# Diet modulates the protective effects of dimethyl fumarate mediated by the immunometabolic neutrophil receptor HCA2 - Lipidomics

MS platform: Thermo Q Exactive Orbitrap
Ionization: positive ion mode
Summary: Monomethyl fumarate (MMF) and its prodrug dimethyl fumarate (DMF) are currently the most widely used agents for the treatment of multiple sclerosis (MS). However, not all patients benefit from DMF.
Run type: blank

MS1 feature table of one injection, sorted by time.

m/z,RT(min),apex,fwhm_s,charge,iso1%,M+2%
981.776,27.67,2.7e4,39,-,-,-
1199.759,27.69,2.3e4,32,-,-,-
1184.761,27.69,2.1e4,49,-,-,-
1142.810,27.72,2.6e4,34,-,-,-
789.751,27.72,2.2e4,61,-,-,-
1223.802,27.72,2.1e4,22,-,-,-
1193.795,27.72,2.1e4,49,-,-,-
686.440,27.74,5.6e4,830,-,-,-
794.724,27.74,2.2e4,14,-,-,-
607.510,27.76,2.1e4,42,-,-,-
510.924,27.76,2.1e4,20,-,-,-
1145.782,27.79,2.2e4,20,-,-,-
900.795,27.81,2.9e4,85,-,-,-
913.789,27.81,2.4e4,29,-,-,-
1236.737,27.81,2.2e4,96,-,-,-
764.811,27.83,2.4e4,28,-,-,-
1016.803,27.83,2.1e4,23,-,-,-
1396.755,27.86,2.8e4,45,-,-,-
919.816,27.88,2.2e4,30,-,-,-
896.883,27.90,2.4e4,100,-,-,-
1221.993,27.90,2.4e4,52,-,-,-
966.830,27.90,2.2e4,98,-,-,-
1088.787,27.90,2.1e4,7,-,-,-
1022.825,27.92,2.7e4,39,-,-,-
1049.763,27.92,2.2e4,18,-,-,-
640.862,27.94,3.9e4,517,-,-,-
802.868,27.94,2.5e4,84,-,-,-
881.835,27.94,2.4e4,46,-,-,-
641.839,27.94,2.2e4,54,-,-,-
582.497,27.97,2.3e4,199,-,-,-
998.028,27.97,2.2e4,30,-,-,-
1321.987,27.99,2.5e4,505,-,-,-
1038.756,27.99,2.3e4,20,-,-,-
383.331,27.99,2.2e4,49,-,-,-
614.484,27.99,2.2e4,11,3,110,-
1342.786,28.03,3.2e4,184,-,-,-
896.801,28.05,7.9e4,806,-,-,-
399.347,28.05,2.2e4,13,-,-,-
655.854,28.05,2.2e4,15,-,-,-
1052.769,28.08,2.2e4,35,-,-,-
643.529,28.08,2.1e4,135,-,-,-
1071.836,28.10,2.7e4,81,-,-,-
733.870,28.12,5.8e4,748,-,-,-
1209.787,28.12,2.8e4,396,-,-,-
709.874,28.12,2.3e4,28,-,-,-
1193.794,28.12,2.1e4,15,-,-,-
1521.975,28.15,2.4e4,38,-,-,-
687.646,28.15,2.4e4,144,-,-,-
982.787,28.15,2.2e4,36,-,-,-
808.739,28.15,2.1e4,23,-,-,-
1236.737,28.15,2.1e4,24,-,-,-
1003.850,28.17,2.8e4,32,-,-,-
829.857,28.17,2.7e4,69,-,-,-
526.432,28.17,2.6e4,483,-,-,-
749.777,28.17,2.3e4,55,-,-,-
993.821,28.17,2.2e4,15,-,-,-
924.772,28.17,2.2e4,12,-,-,-
1118.762,28.17,2.1e4,10,-,-,-
1019.032,28.19,2.8e4,423,-,-,-
948.816,28.19,2.5e4,140,-,-,-
469.329,28.19,2.1e4,47,-,-,-
581.494,28.21,5.5e4,822,-,-,-
407.333,28.21,2.7e4,752,-,-,-
510.479,28.21,2.4e4,88,-,-,-
832.873,28.24,2.6e4,23,-,-,-
713.847,28.26,2.3e4,43,-,-,-
776.804,28.28,2.4e4,63,-,-,-
666.591,28.30,2.1e4,53,-,-,-
979.806,28.35,2.9e4,34,-,-,-
1332.755,28.35,2.3e4,55,-,-,-
566.541,28.35,2.2e4,80,-,-,-
301.141,28.35,2.1e4,177,-,-,-
975.822,28.37,2.6e4,422,-,-,-
422.882,28.37,2.2e4,95,-,-,-
1314.755,28.39,2.4e4,53,-,-,-
1118.761,28.39,2.2e4,14,-,-,-
882.762,28.39,2.2e4,73,-,-,-
624.931,28.44,2.5e4,202,-,-,-
1057.824,28.46,3.6e4,451,-,-,-
845.495,28.48,9.0e4,872,-,-,-
911.814,28.48,2.4e4,62,-,-,-
1034.770,28.48,2.2e4,30,-,-,-
1016.803,28.51,2.4e4,14,-,-,-
704.863,28.51,2.1e4,16,-,-,-
1220.826,28.53,2.8e4,102,-,-,-
983.817,28.53,2.4e4,17,-,-,-
1130.788,28.53,2.2e4,12,-,-,-
1172.735,28.55,2.4e4,14,-,-,-
845.848,28.57,2.1e4,27,-,-,-
682.889,28.62,3.0e4,333,-,-,-
743.866,28.62,2.5e4,53,-,-,-
881.835,28.62,2.4e4,60,-,-,-
1421.980,28.62,2.3e4,12,-,-,-
900.780,28.62,2.2e4,15,-,-,-
896.882,28.62,2.2e4,143,-,-,-
563.821,28.66,2.3e4,115,-,-,-
1020.800,28.68,2.6e4,52,-,-,-
764.810,28.68,2.3e4,32,-,-,-
930.778,28.68,2.2e4,54,-,-,-
525.470,28.71,2.5e4,66,-,-,-
